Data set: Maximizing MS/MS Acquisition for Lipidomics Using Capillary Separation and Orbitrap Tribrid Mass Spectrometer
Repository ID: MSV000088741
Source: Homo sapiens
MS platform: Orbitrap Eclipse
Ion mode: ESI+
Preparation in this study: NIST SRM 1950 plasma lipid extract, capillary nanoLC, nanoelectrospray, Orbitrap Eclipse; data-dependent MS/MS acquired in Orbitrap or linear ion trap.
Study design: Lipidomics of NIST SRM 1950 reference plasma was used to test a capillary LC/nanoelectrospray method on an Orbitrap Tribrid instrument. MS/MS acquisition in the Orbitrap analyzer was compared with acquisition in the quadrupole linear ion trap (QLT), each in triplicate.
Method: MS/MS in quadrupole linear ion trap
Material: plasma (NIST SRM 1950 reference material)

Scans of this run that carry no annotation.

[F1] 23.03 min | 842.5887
(86.0470, 10)
(103.9730, 3)
(118.9141, 2)
(121.0971, 2)
(125.0080, 3)
(146.9820, 3)
(184.0580, 100)
(184.9590, 2)
(211.9400, 2)
(223.9681, 2)
(238.0010, 4)
(262.2630, 17)
(264.2320, 13)
(335.2400, 2)
(500.5340, 2)
(502.5590, 2)
(518.2980, 5)
(562.3800, 8)
(659.1121, 3)
(659.5120, 30)
(686.5480, 3)
(783.2541, 4)

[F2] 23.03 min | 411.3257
(56.9581, 100)
(69.0580, 4)
(70.9980, 14)
(81.1010, 8)
(83.0730, 6)
(85.1111, 8)
(95.0411, 9)
(96.9790, 5)
(109.0411, 10)
(111.1230, 4)
(137.0920, 5)
(175.1910, 9)
(187.1660, 12)
(201.0801, 8)
(230.9990, 4)
(243.1330, 36)
(272.7940, 6)
(299.2800, 7)
(327.0910, 19)
(355.2600, 17)
(369.1440, 12)
(396.3330, 4)

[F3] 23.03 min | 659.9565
(353.7820, 14)
(381.8030, 26)
(409.9040, 60)
(424.7451, 80)
(425.3930, 21)
(451.7010, 41)
(452.0850, 14)
(466.9990, 42)
(481.0890, 17)
(490.1590, 14)
(493.8170, 63)
(494.7940, 11)
(495.2681, 13)
(508.2520, 10)
(508.8490, 77)
(511.9171, 20)
(512.8210, 12)
(522.9150, 29)
(535.8370, 79)
(617.6180, 11)
(617.9910, 100)
(618.4871, 12)

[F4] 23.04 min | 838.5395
(86.0740, 13)
(95.0770, 4)
(99.0700, 4)
(109.0311, 3)
(125.0030, 2)
(136.8530, 3)
(151.1901, 3)
(172.9960, 3)
(184.1190, 100)
(185.1020, 4)
(260.8560, 4)
(313.2610, 14)
(314.2830, 10)
(314.6810, 4)
(340.2270, 4)
(476.2921, 4)
(576.4540, 20)
(577.5530, 10)
(578.6210, 21)
(655.6841, 3)
(666.5680, 3)
(779.4581, 6)

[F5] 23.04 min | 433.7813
(57.0550, 15)
(81.0020, 30)
(84.0210, 28)
(98.8800, 27)
(102.1220, 19)
(115.0560, 11)
(123.0700, 69)
(142.9361, 36)
(184.0360, 23)
(193.0901, 49)
(202.0370, 100)
(216.0040, 13)
(227.1561, 14)
(245.1451, 11)
(250.0040, 17)
(284.8121, 59)
(301.8260, 14)
(312.0510, 11)
(317.7770, 15)
(324.1161, 18)
(334.8851, 21)
(384.7200, 19)

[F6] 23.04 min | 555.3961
(83.0400, 1)
(154.9750, 2)
(254.3040, 1)
(313.3311, 2)
(387.2961, 9)
(443.3190, 100)
(499.3401, 74)

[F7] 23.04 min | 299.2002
(55.0210, 20)
(56.9921, 100)
(66.9140, 12)
(68.9921, 20)
(71.0080, 19)
(81.0170, 18)
(83.0800, 18)
(85.0180, 9)
(95.0891, 15)
(97.1340, 15)
(109.0760, 17)
(111.1251, 9)
(121.0490, 13)
(123.0230, 12)
(149.0680, 24)
(165.0961, 11)
(173.0540, 9)
(211.0370, 8)
(229.0421, 9)
(253.2220, 15)
(281.0930, 50)
(282.9330, 26)

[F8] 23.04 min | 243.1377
(54.9770, 100)
(70.9420, 24)
(81.0711, 67)
(83.0821, 26)
(91.0701, 25)
(94.9950, 34)
(99.0601, 31)
(107.0420, 25)
(109.1060, 90)
(113.0760, 86)
(121.0920, 96)
(123.0700, 49)
(124.9811, 25)
(133.0770, 31)
(135.0331, 35)
(142.9960, 43)
(149.0121, 70)
(159.1380, 36)
(169.0070, 42)
(187.0131, 78)
(197.1990, 29)
(225.0930, 46)

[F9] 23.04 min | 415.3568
(56.9590, 2)
(69.0710, 3)
(71.0710, 5)
(85.0521, 4)
(111.1090, 3)
(119.0331, 100)
(120.0940, 60)
(123.1640, 3)
(129.0460, 4)
(135.0680, 4)
(150.9780, 25)
(152.0260, 11)
(177.1160, 10)
(178.1210, 4)
(191.0421, 7)
(191.9040, 3)
(192.2220, 3)
(202.0831, 3)
(204.9901, 4)
(206.0850, 4)
(215.9771, 2)
(359.2881, 2)

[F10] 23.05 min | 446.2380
(56.9820, 21)
(69.0270, 22)
(71.0730, 22)
(73.0241, 29)
(83.0560, 19)
(91.0220, 23)
(95.0780, 20)
(99.0670, 82)
(111.1470, 14)
(139.0421, 37)
(139.9691, 16)
(149.0220, 18)
(165.0460, 20)
(166.9780, 13)
(203.0410, 43)
(204.0730, 48)
(205.0860, 16)
(341.9930, 18)
(358.9610, 29)
(359.9820, 100)
(418.3321, 15)
(428.4580, 62)

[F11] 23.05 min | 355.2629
(56.9491, 61)
(68.9510, 6)
(70.9910, 6)
(73.0881, 62)
(81.0750, 5)
(83.0021, 4)
(91.0031, 61)
(95.0720, 6)
(97.1070, 5)
(109.0580, 6)
(123.0810, 6)
(149.0811, 9)
(165.0360, 7)
(187.0660, 9)
(221.1630, 4)
(243.0860, 6)
(249.2670, 16)
(266.9380, 6)
(267.2591, 9)
(268.9550, 16)
(277.0240, 6)
(285.0070, 100)

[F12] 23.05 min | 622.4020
(69.0110, 4)
(86.1150, 4)
(104.1400, 30)
(184.0120, 100)
(191.0320, 10)
(206.2620, 22)
(361.1821, 5)
(439.4341, 4)
(453.4771, 4)
(493.2380, 10)
(493.5680, 10)
(509.3160, 6)
(510.3530, 17)
(549.2811, 37)
(549.9070, 4)
(550.4321, 4)
(551.3210, 4)
(565.2571, 4)
(566.3120, 14)
(604.4100, 6)
(604.7560, 4)
(605.3801, 39)

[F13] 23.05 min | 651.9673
(109.0801, 8)
(183.9020, 9)
(309.1981, 8)
(383.7061, 41)
(401.1081, 11)
(425.7060, 76)
(439.8411, 14)
(440.9530, 32)
(467.0710, 13)
(467.8500, 42)
(468.1730, 10)
(481.5500, 11)
(482.6780, 21)
(483.0390, 12)
(483.7060, 11)
(484.3440, 13)
(509.9970, 46)
(524.8690, 40)
(551.9390, 100)
(552.3000, 12)
(556.8900, 14)
(583.9140, 47)

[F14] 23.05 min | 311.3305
(54.9391, 8)
(56.9620, 24)
(69.0800, 24)
(70.9370, 8)
(73.0140, 17)
(81.0361, 4)
(83.1080, 16)
(85.0711, 7)
(90.9980, 17)
(95.1190, 4)
(97.1360, 16)
(109.1431, 3)
(111.0620, 7)
(123.1180, 4)
(125.0430, 4)
(135.1250, 3)
(149.0970, 3)
(221.0851, 85)
(225.0450, 35)
(226.9320, 7)
(239.0011, 100)
(293.1251, 5)

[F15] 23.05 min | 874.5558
(81.1121, 4)
(86.1110, 15)
(125.0481, 4)
(163.0710, 2)
(184.1290, 100)
(252.1231, 3)
(267.1801, 6)
(277.9761, 3)
(298.8190, 2)
(405.1901, 7)
(463.7750, 3)
(464.2430, 52)
(478.3220, 4)
(482.4020, 8)
(526.1880, 6)
(576.2800, 33)
(576.9681, 2)
(601.4451, 2)
(673.5330, 2)
(842.4740, 4)
(856.6600, 3)
(874.5460, 27)

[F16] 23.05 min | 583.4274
(80.9940, 2)
(184.2171, 2)
(215.9990, 2)
(285.3201, 1)
(298.1660, 1)
(329.1991, 1)
(334.9450, 2)
(359.2030, 1)
(375.7860, 1)
(401.3220, 3)
(408.4141, 1)
(415.2401, 10)
(457.1750, 2)
(471.3300, 100)
(476.3250, 3)
(488.8130, 1)
(526.9691, 2)
(527.4200, 96)
(528.2210, 4)
(565.1981, 2)
(565.5710, 2)
(583.4301, 34)

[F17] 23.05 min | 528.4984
(58.9330, 2)
(86.9590, 2)
(102.0871, 100)
(109.0320, 2)
(110.9491, 2)
(137.9100, 2)
(184.0750, 50)
(278.7490, 2)
(283.2410, 4)
(285.1640, 2)
(311.2930, 2)
(345.3541, 3)
(402.4521, 3)
(416.1570, 3)
(439.3240, 2)
(440.0900, 2)
(468.4960, 2)
(471.2921, 3)
(472.3130, 15)
(472.6760, 5)
(493.5130, 2)
(510.3890, 7)

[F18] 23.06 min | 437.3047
(56.9591, 70)
(70.9921, 8)
(83.0930, 10)
(97.0010, 13)
(111.0140, 5)
(123.0680, 10)
(125.0751, 4)
(135.1690, 10)
(137.0410, 4)
(201.9730, 6)
(225.0141, 9)
(265.2511, 5)
(268.8720, 4)
(281.1750, 8)
(286.8230, 5)
(325.0070, 22)
(352.8840, 6)
(377.3240, 100)
(381.2260, 90)
(393.3030, 12)
(401.3780, 4)
(419.4870, 12)

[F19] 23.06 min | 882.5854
(86.0900, 28)
(104.1150, 4)
(163.0421, 4)
(181.0680, 8)
(184.0320, 100)
(239.0350, 4)
(242.0181, 32)
(255.1340, 5)
(283.9190, 5)
(284.9061, 4)
(286.0251, 44)
(313.2270, 8)
(365.9680, 4)
(419.2430, 5)
(476.2821, 5)
(478.2740, 73)
(480.1810, 4)
(496.4100, 4)
(521.2751, 5)
(524.3411, 79)
(534.2060, 9)
(699.6900, 4)

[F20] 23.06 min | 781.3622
(183.9790, 100)
(185.9830, 3)
(478.3750, 2)
(479.4160, 2)
(496.3590, 4)
(497.3870, 5)
(524.3220, 1)
(525.3021, 3)
(598.5690, 2)

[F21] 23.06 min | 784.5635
(86.0691, 6)
(87.0940, 2)
(124.9981, 2)
(184.0150, 100)
(185.0771, 29)
(186.0461, 29)
(187.0650, 7)
(188.1000, 1)
(601.5580, 1)

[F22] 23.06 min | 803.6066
(71.1040, 1)
(95.1240, 1)
(146.9940, 21)
(147.9861, 1)
(184.0591, 7)
(313.3020, 3)
(314.3020, 3)
(487.2790, 1)
(488.2680, 2)
(597.6091, 1)
(598.5990, 10)
(619.6320, 14)
(620.5510, 100)
(743.5720, 2)
(744.5131, 29)
(745.2500, 1)
(803.6170, 14)

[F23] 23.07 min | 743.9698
(68.9890, 16)
(83.0241, 19)
(97.0690, 19)
(146.8671, 13)
(240.2701, 100)
(266.2230, 10)
(355.0930, 9)
(358.9570, 9)
(384.8330, 9)
(412.8040, 15)
(427.8510, 11)
(429.0450, 11)
(454.7490, 11)
(490.1040, 72)
(496.8201, 16)
(511.8070, 25)
(533.9570, 25)
(538.5751, 10)
(539.0330, 20)
(620.6460, 99)
(700.3051, 33)
(700.6561, 9)

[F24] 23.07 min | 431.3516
(56.9280, 5)
(68.9820, 6)
(70.9930, 4)
(85.0040, 4)
(111.0280, 4)
(119.0301, 100)
(129.0340, 7)
(135.0570, 33)
(147.0480, 3)
(151.1021, 4)
(152.0880, 4)
(164.9401, 7)
(166.0200, 7)
(167.0290, 23)
(168.1060, 12)
(178.9690, 4)
(193.1521, 3)
(207.2261, 3)
(281.0280, 4)
(355.1591, 3)
(376.2050, 4)
(415.4250, 4)

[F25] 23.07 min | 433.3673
(56.9810, 61)
(70.9921, 93)
(81.0950, 11)
(83.0281, 50)
(85.1020, 52)
(97.0940, 30)
(111.0610, 33)
(119.0680, 100)
(120.0670, 43)
(123.0711, 16)
(125.0770, 11)
(135.1530, 28)
(136.1511, 15)
(141.1810, 29)
(148.9620, 32)
(151.0460, 37)
(165.0340, 22)
(167.0870, 92)
(191.0201, 14)
(321.1680, 13)
(377.2361, 16)
(415.3160, 22)

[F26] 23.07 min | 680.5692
(86.0981, 6)
(133.0211, 3)
(184.0701, 100)
(185.0970, 51)
(186.0640, 46)
(187.0240, 8)
(250.2470, 5)
(256.2900, 5)
(262.2061, 78)
(264.0120, 2)
(280.1741, 6)
(442.2191, 2)
(495.1781, 2)
(500.3671, 6)
(502.6730, 2)
(518.4380, 5)
(550.4380, 2)
(568.2241, 3)
(606.5430, 2)
(624.4741, 2)
(662.3540, 2)
(662.7321, 5)

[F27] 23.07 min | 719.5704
(81.0710, 3)
(86.1200, 6)
(95.0280, 2)
(104.1211, 2)
(119.0440, 1)
(125.0051, 2)
(132.9081, 1)
(135.0441, 1)
(146.9971, 22)
(184.0491, 100)
(185.0340, 4)
(282.2501, 2)
(283.2950, 1)
(357.9961, 1)
(359.1031, 1)
(362.1890, 1)
(465.1711, 1)
(551.1390, 1)
(573.3900, 10)
(573.7050, 3)
(595.1440, 1)
(595.6390, 45)

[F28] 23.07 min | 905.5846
(86.0470, 31)
(104.1240, 100)
(146.8971, 21)
(173.0930, 25)
(184.1430, 57)
(286.8800, 68)
(292.7340, 26)
(306.6680, 24)
(307.1221, 21)
(308.1221, 41)
(340.3291, 59)
(406.3020, 27)
(462.8430, 18)
(512.3970, 21)
(524.1740, 18)
(540.6350, 27)
(569.4150, 19)
(589.4440, 21)
(619.3230, 24)
(628.4810, 54)
(763.5090, 17)
(846.4560, 33)

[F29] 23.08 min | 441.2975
(57.0740, 3)
(68.9950, 3)
(71.0560, 2)
(81.0791, 3)
(83.0770, 3)
(97.0680, 3)
(99.0370, 100)
(109.0950, 3)
(111.1020, 3)
(121.0721, 4)
(127.0681, 4)
(153.1460, 4)
(159.1000, 5)
(180.9990, 5)
(199.0260, 8)
(203.1591, 2)
(265.2080, 5)
(341.2761, 6)
(352.1300, 38)
(381.3320, 8)
(385.0450, 4)
(385.3550, 3)

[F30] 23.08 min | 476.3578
(72.9491, 13)
(91.0930, 12)
(117.0150, 8)
(149.0271, 52)
(167.0050, 43)
(221.0571, 74)
(223.0890, 4)
(225.0060, 70)
(227.0190, 13)
(239.0421, 100)
(281.0251, 16)
(285.0330, 6)
(295.1690, 69)
(299.0641, 96)
(313.1670, 18)
(339.1600, 4)
(354.9410, 8)
(363.2180, 4)
(364.1430, 10)
(369.1610, 65)
(381.2851, 30)
(420.2751, 4)

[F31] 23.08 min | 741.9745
(109.1491, 2)
(146.8481, 18)
(184.1161, 8)
(383.6540, 2)
(399.9030, 2)
(410.7680, 2)
(411.7580, 6)
(425.7870, 2)
(426.3251, 3)
(426.7610, 3)
(453.8690, 5)
(482.9021, 2)
(495.8680, 11)
(503.0550, 2)
(509.7740, 3)
(510.1420, 2)
(510.8250, 14)
(537.9200, 10)
(577.8980, 1)
(597.4860, 11)
(618.6510, 2)
(619.5340, 100)

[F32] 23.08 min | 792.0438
(86.0740, 8)
(104.1390, 1)
(125.1170, 2)
(147.0411, 6)
(168.1420, 4)
(184.0270, 100)
(185.0760, 7)
(439.1050, 4)
(478.2461, 2)
(487.0740, 2)
(524.2701, 2)
(524.6840, 1)
(552.6431, 1)
(598.5650, 1)
(619.5270, 22)
(620.0370, 2)
(620.5001, 25)
(743.4310, 7)
(744.5530, 8)
(744.9130, 1)
(780.6670, 3)
(781.7410, 3)

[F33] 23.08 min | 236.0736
(55.9481, 7)
(56.8960, 40)
(57.9150, 14)
(59.0650, 6)
(73.9920, 3)
(76.9560, 11)
(86.0880, 3)
(95.0060, 51)
(101.1350, 3)
(101.9721, 4)
(103.9940, 8)
(105.0950, 8)
(133.1210, 3)
(140.9160, 52)
(148.0051, 3)
(159.1441, 6)
(163.1150, 3)
(179.1391, 6)
(180.1330, 36)
(194.1880, 3)
(219.1221, 100)
(220.1070, 3)

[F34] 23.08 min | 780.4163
(86.9500, 17)
(87.9090, 8)
(95.9470, 3)
(98.9360, 4)
(100.0310, 7)
(106.8490, 4)
(126.1350, 3)
(127.8890, 4)
(182.8920, 8)
(183.7760, 100)
(186.0140, 1)
(313.3190, 3)
(478.3330, 5)
(496.3660, 11)
(524.3970, 4)
(542.3530, 1)
(597.5521, 2)

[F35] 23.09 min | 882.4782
(86.0940, 47)
(104.1080, 8)
(125.0130, 11)
(163.0210, 8)
(180.8090, 8)
(184.0650, 95)
(235.2391, 6)
(241.9951, 44)
(260.0720, 9)
(267.9380, 9)
(282.0010, 8)
(283.0510, 12)
(283.9970, 7)
(285.1030, 7)
(285.9731, 50)
(395.2631, 7)
(419.2701, 23)
(478.3290, 77)
(496.1100, 9)
(524.3240, 100)
(534.2780, 6)
(552.2630, 8)

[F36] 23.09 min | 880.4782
(104.1270, 29)
(183.9900, 32)
(267.9450, 48)
(284.1230, 70)
(294.2310, 12)
(313.1130, 15)
(324.0601, 11)
(366.9951, 14)
(473.0240, 11)
(478.3020, 22)
(487.1050, 13)
(490.2190, 46)
(507.2630, 17)
(532.1440, 18)
(546.1160, 16)
(562.2211, 18)
(564.2210, 13)
(601.4370, 15)
(602.4380, 19)
(603.6091, 100)
(697.4861, 12)
(880.4760, 13)

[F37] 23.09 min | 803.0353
(71.0220, 2)
(86.0010, 12)
(91.0851, 1)
(95.0260, 1)
(146.9890, 24)
(147.8841, 1)
(183.9450, 3)
(281.2310, 1)
(282.2701, 3)
(313.2530, 4)
(314.3540, 3)
(441.2530, 1)
(487.1750, 1)
(597.5140, 2)
(598.5001, 8)
(619.5320, 25)
(620.5081, 100)
(621.5620, 2)
(743.5350, 5)
(744.5460, 32)

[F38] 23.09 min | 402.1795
(72.9220, 21)
(99.0600, 51)
(100.0840, 24)
(148.9640, 39)
(150.9460, 18)
(221.0850, 35)
(223.0610, 63)
(225.0221, 98)
(226.0180, 32)
(226.8970, 100)
(229.0470, 21)
(239.1640, 47)
(240.0150, 19)
(241.0500, 71)
(255.9460, 17)
(270.8800, 17)
(295.1860, 34)
(297.1200, 91)
(298.8160, 20)
(299.1761, 24)
(301.0391, 30)
(315.0730, 37)

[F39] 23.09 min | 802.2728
(71.1050, 1)
(86.1080, 12)
(147.0410, 19)
(184.0621, 2)
(313.3380, 6)
(441.3011, 1)
(487.3170, 3)
(597.6080, 9)
(619.5360, 100)
(743.5160, 30)

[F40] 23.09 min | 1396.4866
(462.9650, 19)
(463.7310, 25)
(504.8660, 30)
(532.8040, 29)
(533.8770, 29)
(547.6931, 27)
(574.8251, 39)
(575.9240, 23)
(588.9700, 81)
(590.0560, 40)
(590.5831, 29)
(616.8970, 82)
(617.9240, 100)
(630.9011, 20)
(647.9940, 23)
(648.9080, 69)
(649.7070, 22)
(650.0940, 20)
(663.8820, 21)
(675.9991, 88)
(676.8540, 93)
(694.9090, 23)

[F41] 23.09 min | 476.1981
(88.0950, 6)
(95.0500, 7)
(133.1231, 6)
(142.0540, 33)
(149.1110, 9)
(151.0120, 6)
(163.1360, 6)
(212.2321, 8)
(221.9170, 6)
(223.0780, 12)
(225.9800, 6)
(226.9740, 6)
(240.0760, 8)
(242.0890, 6)
(298.1320, 11)
(302.0630, 9)
(367.2050, 20)
(370.3230, 6)
(371.2110, 8)
(372.1100, 15)
(420.1790, 20)
(423.2650, 100)

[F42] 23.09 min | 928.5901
(104.0950, 40)
(184.1040, 44)
(188.9541, 16)
(216.2090, 18)
(287.1160, 17)
(305.6871, 86)
(305.9971, 35)
(338.2620, 17)
(339.2220, 18)
(354.9220, 19)
(451.3830, 18)
(474.3580, 17)
(478.3521, 24)
(525.3240, 15)
(560.0130, 23)
(619.3721, 15)
(635.4401, 16)
(651.6800, 100)
(748.5420, 17)
(778.3040, 15)
(802.4080, 20)
(864.3621, 17)

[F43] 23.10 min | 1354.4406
(462.5110, 47)
(462.8340, 76)
(463.6581, 100)
(478.7621, 34)
(490.7810, 44)
(504.8170, 61)
(505.7880, 64)
(522.7880, 59)
(524.3780, 36)
(546.7341, 96)
(547.8461, 71)
(561.8660, 38)
(574.8160, 91)
(575.8181, 53)
(588.8361, 95)
(589.9080, 63)
(606.8600, 43)
(616.9940, 36)
(621.9090, 54)
(634.3610, 48)
(649.1160, 36)
(675.9960, 47)

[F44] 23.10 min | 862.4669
(81.0480, 9)
(86.0601, 14)
(95.1180, 7)
(104.1370, 12)
(109.1501, 4)
(184.0820, 9)
(265.0790, 4)
(267.7340, 5)
(268.0651, 6)
(367.0890, 10)
(426.2440, 12)
(473.1420, 4)
(478.3500, 15)
(479.1830, 8)
(490.2480, 18)
(506.3331, 10)
(507.2820, 6)
(532.2341, 10)
(546.2490, 8)
(562.2120, 4)
(601.5831, 16)
(602.5670, 100)

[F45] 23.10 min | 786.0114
(71.0161, 6)
(86.0511, 6)
(97.0440, 5)
(109.1020, 7)
(110.9460, 8)
(135.0600, 6)
(149.1711, 5)
(184.0401, 100)
(185.0420, 30)
(186.0160, 21)
(187.0121, 4)
(188.0480, 6)
(208.0440, 4)
(263.7170, 4)
(265.0641, 11)
(290.1490, 6)
(292.2910, 5)
(308.2910, 8)
(397.1660, 6)
(461.4361, 4)
(603.4150, 4)
(619.2870, 9)

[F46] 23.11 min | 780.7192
(85.9830, 16)
(87.0550, 100)
(87.9000, 61)
(91.9640, 2)
(98.1090, 40)
(98.8740, 31)
(100.0510, 45)
(101.9130, 4)
(104.9390, 20)
(106.8920, 22)
(119.9750, 2)
(120.8790, 3)
(125.8610, 59)
(127.8660, 31)
(185.9870, 7)
(313.3080, 19)
(419.3030, 4)
(478.3510, 36)
(496.3840, 71)
(524.3360, 31)
(542.3660, 7)
(597.4930, 17)

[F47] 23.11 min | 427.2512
(57.0211, 12)
(69.0661, 3)
(71.0851, 20)
(81.0900, 5)
(111.1291, 3)
(121.1551, 17)
(139.1420, 41)
(149.0800, 4)
(157.1550, 3)
(167.1450, 3)
(185.1581, 37)
(202.9710, 100)
(203.8700, 2)
(212.9960, 2)
(215.0030, 4)
(229.0590, 11)
(231.0521, 2)
(265.0320, 5)
(279.1200, 3)
(281.1121, 4)
(295.1251, 2)
(297.0750, 6)

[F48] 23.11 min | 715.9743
(184.1250, 100)
(356.6840, 34)
(384.6931, 81)
(400.7180, 13)
(426.9580, 38)
(441.8070, 15)
(467.8521, 9)
(468.7740, 63)
(479.7610, 10)
(483.8340, 30)
(495.8740, 16)
(510.8730, 93)
(514.9360, 29)
(515.8780, 25)
(526.7520, 11)
(536.7841, 11)
(542.9501, 17)
(563.9680, 18)
(564.7950, 9)
(578.9110, 51)
(592.1570, 17)
(605.9320, 36)

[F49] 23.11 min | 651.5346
(66.8800, 12)
(68.9980, 15)
(81.0570, 27)
(83.0720, 15)
(90.9610, 21)
(93.0160, 10)
(95.0900, 25)
(97.1240, 14)
(105.0771, 7)
(107.0770, 10)
(109.1050, 16)
(111.1180, 7)
(117.1210, 9)
(119.0970, 12)
(131.1580, 10)
(133.1290, 10)
(184.1021, 71)
(185.0660, 11)
(265.0570, 9)
(483.2980, 12)
(539.3840, 100)
(595.3951, 39)

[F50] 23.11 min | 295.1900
(56.9271, 9)
(72.9730, 19)
(81.1120, 2)
(83.1061, 2)
(85.0680, 2)
(90.9921, 22)
(95.1281, 2)
(109.1090, 2)
(119.1231, 2)
(123.1570, 2)
(133.1431, 2)
(137.0580, 2)
(149.0831, 2)
(175.0820, 2)
(193.1150, 2)
(221.0690, 6)
(222.0730, 2)
(225.1250, 100)
(227.0181, 18)
(228.9691, 2)
(249.1940, 3)
(277.2410, 2)

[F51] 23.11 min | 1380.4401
(462.6541, 40)
(490.6591, 73)
(491.7130, 96)
(524.3740, 30)
(561.7941, 52)
(564.9741, 46)
(578.8710, 34)
(590.7031, 52)
(592.9601, 36)
(597.4421, 36)
(598.0710, 34)
(616.8420, 100)
(617.5050, 43)
(617.9170, 74)
(649.1360, 51)
(662.9700, 32)
(675.9880, 36)
(677.6530, 31)
(691.9440, 42)
(692.9260, 38)
(740.5370, 32)
(785.8721, 63)

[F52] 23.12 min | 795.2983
(69.0250, 2)
(86.0351, 9)
(95.0840, 2)
(97.0670, 3)
(124.9281, 3)
(163.0610, 6)
(167.9990, 2)
(183.9680, 100)
(185.1140, 18)
(186.2011, 3)
(198.0570, 7)
(226.0940, 12)
(240.2520, 8)
(255.2500, 2)
(394.9810, 2)
(490.0300, 6)
(534.0760, 7)
(671.5420, 3)
(700.3801, 3)
(736.2430, 7)
(736.6880, 3)
(744.3441, 19)

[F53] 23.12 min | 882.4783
(81.0781, 9)
(83.1130, 6)
(91.0591, 8)
(93.0960, 5)
(95.1170, 13)
(97.0120, 5)
(106.9690, 5)
(109.0770, 9)
(119.1000, 11)
(121.1051, 5)
(133.0240, 5)
(161.1511, 4)
(183.9291, 5)
(184.2350, 6)
(189.1020, 5)
(203.0101, 9)
(269.1980, 11)
(282.9771, 7)
(287.1900, 7)
(339.3520, 83)
(525.4051, 6)
(625.5560, 100)

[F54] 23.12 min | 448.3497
(56.9821, 19)
(71.0190, 20)
(71.9801, 7)
(72.8900, 8)
(83.0671, 9)
(85.1110, 27)
(99.0280, 8)
(133.0340, 7)
(134.9810, 8)
(149.0070, 100)
(149.9321, 48)
(165.0590, 18)
(166.1190, 9)
(166.9020, 6)
(167.9431, 6)
(171.1801, 9)
(199.1651, 14)
(308.1911, 6)
(360.9120, 7)
(361.6990, 7)
(362.0170, 12)
(430.3900, 17)

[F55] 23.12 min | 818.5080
(82.9890, 3)
(86.0680, 19)
(95.0871, 4)
(125.1071, 3)
(139.1611, 2)
(146.9700, 3)
(162.8580, 15)
(164.9371, 8)
(184.1241, 100)
(185.0160, 8)
(186.0711, 3)
(198.0701, 6)
(281.0800, 4)
(282.2730, 4)
(324.1270, 2)
(354.9880, 2)
(599.4720, 2)
(636.4791, 2)
(637.4960, 15)
(760.3980, 2)
(761.4520, 36)
(761.8590, 4)

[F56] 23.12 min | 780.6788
(86.0990, 23)
(87.8670, 87)
(95.9980, 28)
(99.8730, 71)
(101.1251, 4)
(106.9000, 27)
(110.9030, 2)
(118.0950, 3)
(119.0000, 4)
(120.8570, 4)
(127.9190, 38)
(143.9600, 2)
(182.8940, 100)
(185.8300, 13)
(258.1720, 3)
(313.3080, 22)
(419.1940, 5)
(478.3930, 44)
(496.3850, 93)
(524.3051, 41)
(542.3610, 9)
(597.5380, 24)

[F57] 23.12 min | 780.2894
(95.8560, 4)
(96.9400, 2)
(184.1330, 100)
(313.3380, 5)
(419.3110, 1)
(478.3750, 9)
(496.3950, 22)
(524.3320, 9)
(542.3510, 2)
(597.5380, 5)

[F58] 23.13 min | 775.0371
(95.0690, 30)
(97.0020, 21)
(109.1020, 24)
(184.0710, 67)
(292.2600, 40)
(293.3380, 100)
(310.1821, 18)
(311.3240, 26)
(425.9250, 23)
(439.6830, 17)
(467.7700, 42)
(475.9430, 22)
(482.7680, 17)
(509.9920, 48)
(513.5850, 15)
(513.9800, 19)
(541.5560, 14)
(541.9270, 36)
(577.8960, 41)
(604.8821, 20)
(605.1870, 26)
(714.9250, 50)

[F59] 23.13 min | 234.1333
(54.9440, 13)
(57.9750, 5)
(71.0661, 12)
(81.0230, 6)
(83.0230, 18)
(89.1190, 8)
(93.0461, 4)
(99.1040, 6)
(101.1311, 11)
(108.0090, 6)
(111.0340, 30)
(129.0260, 34)
(146.0660, 4)
(147.1700, 10)
(150.0221, 7)
(155.0220, 77)
(164.0261, 4)
(173.0350, 100)
(192.0571, 7)
(198.8871, 11)
(215.9660, 5)
(217.1040, 87)

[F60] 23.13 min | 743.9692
(68.9811, 19)
(73.9771, 12)
(82.9601, 15)
(97.0810, 26)
(98.1271, 18)
(111.0980, 12)
(183.9620, 18)
(240.1920, 97)
(241.2650, 100)
(354.9731, 11)
(467.0610, 10)
(489.8930, 49)
(490.2850, 22)
(490.9360, 38)
(497.7740, 12)
(511.9400, 12)
(512.8571, 25)
(535.2630, 17)
(540.0060, 40)
(621.5230, 41)
(621.9870, 31)
(701.3000, 96)

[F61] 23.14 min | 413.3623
(57.0101, 27)
(71.0080, 18)
(80.9810, 8)
(83.0510, 17)
(85.0480, 29)
(87.0220, 69)
(94.9990, 8)
(97.0461, 12)
(101.1000, 12)
(110.9860, 31)
(115.0370, 100)
(123.0361, 8)
(128.9850, 17)
(133.0190, 8)
(160.9360, 8)
(189.0560, 13)
(227.0681, 7)
(301.0860, 46)
(313.1580, 11)
(357.1240, 10)
(357.6670, 13)
(385.7030, 8)

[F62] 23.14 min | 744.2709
(68.9230, 8)
(71.0620, 4)
(74.0700, 3)
(83.0691, 9)
(85.0780, 3)
(97.1161, 9)
(146.9840, 25)
(184.0480, 10)
(240.2511, 57)
(266.1620, 5)
(308.3300, 2)
(313.3160, 3)
(355.0440, 3)
(412.7320, 3)
(490.0480, 38)
(496.8831, 2)
(534.0450, 11)
(538.9440, 3)
(598.5120, 8)
(619.5390, 4)
(620.5510, 100)
(700.2790, 25)

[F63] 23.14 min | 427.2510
(57.0510, 13)
(121.0630, 13)
(139.0970, 31)
(140.1541, 15)
(185.1850, 29)
(186.1181, 17)
(203.1281, 100)
(204.1680, 68)
(213.0360, 13)
(213.9970, 12)
(215.0020, 15)
(215.9680, 13)
(229.0160, 49)
(230.0090, 47)
(265.0970, 14)
(266.0750, 23)
(279.0391, 12)
(280.1050, 19)
(282.0861, 22)
(296.0680, 13)
(297.0040, 19)
(298.0870, 32)
